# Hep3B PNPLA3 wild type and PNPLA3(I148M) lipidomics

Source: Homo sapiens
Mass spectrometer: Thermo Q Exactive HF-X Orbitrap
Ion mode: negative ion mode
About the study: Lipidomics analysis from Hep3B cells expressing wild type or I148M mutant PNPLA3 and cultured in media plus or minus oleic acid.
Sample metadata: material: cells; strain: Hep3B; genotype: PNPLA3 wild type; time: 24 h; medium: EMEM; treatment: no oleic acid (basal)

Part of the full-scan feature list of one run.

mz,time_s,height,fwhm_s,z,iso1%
959.6026,882,5.2e4,13,-,-
935.6580,882,4.7e4,14,-,-
626.5476,882,4.0e4,7,-,-
826.6413,882,3.6e5,8,1,56
1164.7623,882,1.7e5,6,1,62
679.5510,882,1.0e5,10,-,-
852.6576,882,1.0e5,6,1,39
894.6292,882,8.7e4,5,-,-
776.6023,882,8.3e4,6,-,-
965.6195,882,8.2e4,15,1,62
770.6301,882,7.0e4,10,1,45
1104.5567,882,6.5e4,22,-,-
924.5285,882,6.3e4,5,1,38
1178.7777,882,5.7e4,6,-,-
834.5287,882,5.0e4,45,-,-
500.4385,882,5.0e4,27,-,-
780.6368,882,5.0e4,7,-,-
750.5855,882,4.9e4,7,-,-
862.5584,883,2.5e5,7,1,50
650.5727,883,9.3e4,6,1,47
668.5845,883,7.7e4,6,-,-
792.5755,883,5.1e4,12,-,-
1062.5848,883,3.8e4,18,-,-
229.1442,883,3.7e4,47,-,-
736.5736,884,1.0e5,7,1,69
899.6392,884,4.9e4,12,1,71
1397.8516,885,2.2e5,7,1,61
769.6212,885,1.9e5,15,-,-
1423.8275,885,1.8e5,7,1,97
811.5817,885,9.6e4,36,1,53
1309.8355,885,9.4e4,9,-,-
718.5621,885,8.8e4,6,-,-
892.6037,885,8.1e4,17,-,-
865.5766,885,6.2e4,11,-,-
895.6330,885,4.4e4,8,-,-
932.5576,885,3.8e4,9,-,-
1321.3265,886,5.6e4,5,1,112
943.6260,886,4.3e4,7,-,-
1168.7570,887,2.4e5,6,1,69
952.6213,887,4.5e4,26,-,-
1391.3140,887,4.4e4,6,1,77
692.5450,888,1.8e5,10,-,-
1249.8157,888,1.0e5,7,1,68
1100.7069,888,6.7e4,9,1,67
986.7158,888,6.4e4,8,-,-
1135.7196,888,5.1e4,15,1,73
995.6011,888,3.9e4,26,-,-
624.5575,889,1.7e5,10,1,40
733.5585,889,8.6e4,9,-,-
612.5582,889,8.4e4,7,1,32
680.5459,889,5.2e4,8,-,-
876.6249,890,9.2e4,8,1,66
212.9644,890,4.2e4,16,-,-
693.5480,890,6.4e4,11,-,-
1305.8419,890,6.0e4,5,1,55
987.7195,890,4.2e4,8,-,-
750.5290,891,5.1e4,65,-,-
803.5895,893,1.8e5,7,-,-
221.8785,893,4.8e4,19,-,-
682.5985,893,4.2e4,7,-,-
1173.7997,893,4.0e4,6,1,81
300.0964,894,1.0e5,30,-,-
685.5057,894,4.1e4,35,-,-
407.1688,895,8.5e4,14,-,-
629.4434,895,5.0e4,29,-,-
1219.8043,896,9.9e4,7,1,66
216.8792,896,7.6e4,14,-,-
220.8771,896,7.1e4,24,-,-
750.5863,896,6.1e4,7,1,37
676.5888,897,3.3e5,6,1,46
1132.7711,897,1.8e5,5,1,63
1314.7512,897,8.7e4,7,1,66
828.5869,897,8.1e4,11,-,-
1411.8688,897,4.3e4,8,1,68
779.5719,897,4.2e4,5,-,-
1214.7998,897,4.2e4,6,1,98
218.8775,897,4.0e4,31,-,-
1246.7649,898,3.6e5,7,1,73
866.5900,898,1.5e5,12,1,46
222.8778,898,1.1e5,24,-,-
875.6858,898,1.1e5,16,1,63
657.4749,898,8.1e4,25,-,-
219.8782,898,6.8e4,22,-,-
806.6452,898,6.1e4,16,1,32
1382.7390,898,4.4e4,5,-,-
820.6099,899,2.2e5,17,1,52
1038.6774,899,8.1e4,8,1,64
866.6306,899,6.2e4,24,1,79
752.5599,900,5.5e4,7,-,-
805.6433,901,1.5e5,16,-,-
892.6066,901,7.8e4,11,1,63
840.6580,901,2.4e5,7,1,63
774.5869,901,1.9e5,7,1,56
706.5995,901,1.6e5,6,1,45
782.5712,901,1.2e5,8,1,48
660.5941,901,5.9e4,6,-,-
1006.7050,901,5.9e4,12,1,77
838.5583,902,3.4e5,9,1,51
872.6833,902,1.7e5,6,1,74
900.5307,902,6.0e4,6,1,45
974.5335,902,5.5e4,6,1,52
224.8799,902,4.7e4,27,-,-
783.6369,903,1.3e5,15,1,42
906.5459,903,1.0e5,8,1,55
1482.9031,903,6.8e4,5,1,122
884.5607,903,4.5e4,13,1,46
968.5181,903,4.2e4,8,1,96
1047.6230,903,4.1e4,20,-,-
720.5901,903,3.7e4,21,-,-
911.6488,904,2.5e5,19,1,57
1161.7347,904,1.1e5,11,1,74
1449.8448,904,1.0e5,6,1,71
979.6353,904,8.8e4,16,1,45
751.5162,905,4.1e4,13,1,57
938.5507,905,3.9e4,6,1,70
870.5632,906,1.2e5,7,1,51
794.6121,907,1.7e5,6,1,44
285.2071,907,4.5e4,15,-,-
757.6482,907,4.3e4,17,-,-
1194.7738,908,3.4e5,7,1,71
784.5868,908,3.0e5,13,1,48
726.6258,908,2.5e5,5,1,66
650.5732,908,1.2e5,5,1,47
657.5125,908,1.0e5,7,1,57
680.6198,908,8.0e4,6,-,-
852.5745,908,6.1e4,13,-,-
1262.7605,908,5.6e4,6,1,58
613.5051,909,3.1e5,5,1,37
294.1793,909,8.5e4,12,-,-
1347.8125,909,7.8e4,6,1,110
511.4733,909,7.0e4,29,-,-
681.6193,909,6.3e4,7,-,-
409.3111,909,5.9e4,13,-,-
682.5983,909,5.3e4,7,-,-
1193.7891,909,4.7e4,7,-,-
210.8836,909,4.6e4,10,-,-
827.5637,909,4.2e4,27,-,-
1147.7829,909,4.0e4,5,1,100
221.1544,910,1.1e5,10,-,-
304.9139,910,1.0e5,156,-,-
236.1052,910,9.0e4,13,-,-
583.5306,910,7.4e4,15,1,49
1142.7345,910,6.3e4,7,1,83
299.2592,910,6.3e4,9,-,-
214.4081,910,6.2e4,11,-,-
629.4913,910,5.3e4,7,1,57
582.8807,910,5.2e4,15,-,-
297.2435,910,4.9e4,11,-,-
255.2328,910,4.4e4,9,-,-
1008.9010,910,4.2e4,10,-,-
650.8684,910,4.0e4,11,-,-
462.3226,910,4.0e4,17,-,-
1356.7228,910,3.8e4,6,-,-
1220.7495,911,3.7e5,6,1,70
453.4314,911,2.9e5,12,1,36
481.3323,911,2.1e5,12,1,33
509.4938,911,2.1e5,13,-,-
378.9184,911,1.9e5,11,-,-
1106.7557,911,1.5e5,6,1,76
446.9057,911,1.2e5,8,-,-
1288.7369,911,1.0e5,6,1,58
277.1445,911,8.6e4,9,-,-
362.9413,911,7.2e4,10,-,-
656.5133,911,6.4e4,7,-,-
565.5567,911,6.2e4,14,-,-
271.2281,911,5.9e4,13,-,-
1385.8530,911,5.7e4,8,1,74
313.2384,911,5.6e4,15,-,-
440.4192,911,5.6e4,14,-,-
513.4515,911,5.0e4,13,-,-
300.9746,911,5.0e4,13,-,-
283.2643,911,5.0e4,8,-,-
1234.0414,911,4.8e4,4,-,-
400.9092,911,4.6e4,11,-,-
383.3531,911,4.4e4,14,-,-
748.6195,911,4.3e4,14,-,-
745.5618,911,4.0e4,14,-,-
556.8809,911,3.8e4,7,-,-
265.1478,911,3.8e4,29,-,-
481.4626,911,3.6e5,15,1,37
228.9054,911,3.2e5,37,-,-
495.4784,911,2.5e5,12,-,-
316.9478,911,2.3e5,12,-,-
683.5282,911,1.9e5,8,1,36
232.9863,911,1.9e5,37,-,-
395.3894,911,1.3e5,6,1,32
452.9227,911,1.2e5,8,-,-
555.4986,911,1.2e5,15,1,43
520.9100,911,1.2e5,12,-,-
264.9344,911,1.1e5,43,-,-
411.3843,911,8.7e4,13,1,31
514.8931,911,8.5e4,9,-,-
368.9615,911,7.6e4,13,-,-
269.2122,911,7.0e4,9,-,-
1236.7200,911,4.8e4,5,-,-
215.1285,911,4.5e4,10,-,-
541.4830,911,4.5e4,11,-,-
474.2861,911,4.2e4,23,-,-
404.9292,911,4.1e4,9,-,-
285.9086,911,3.8e4,17,-,-
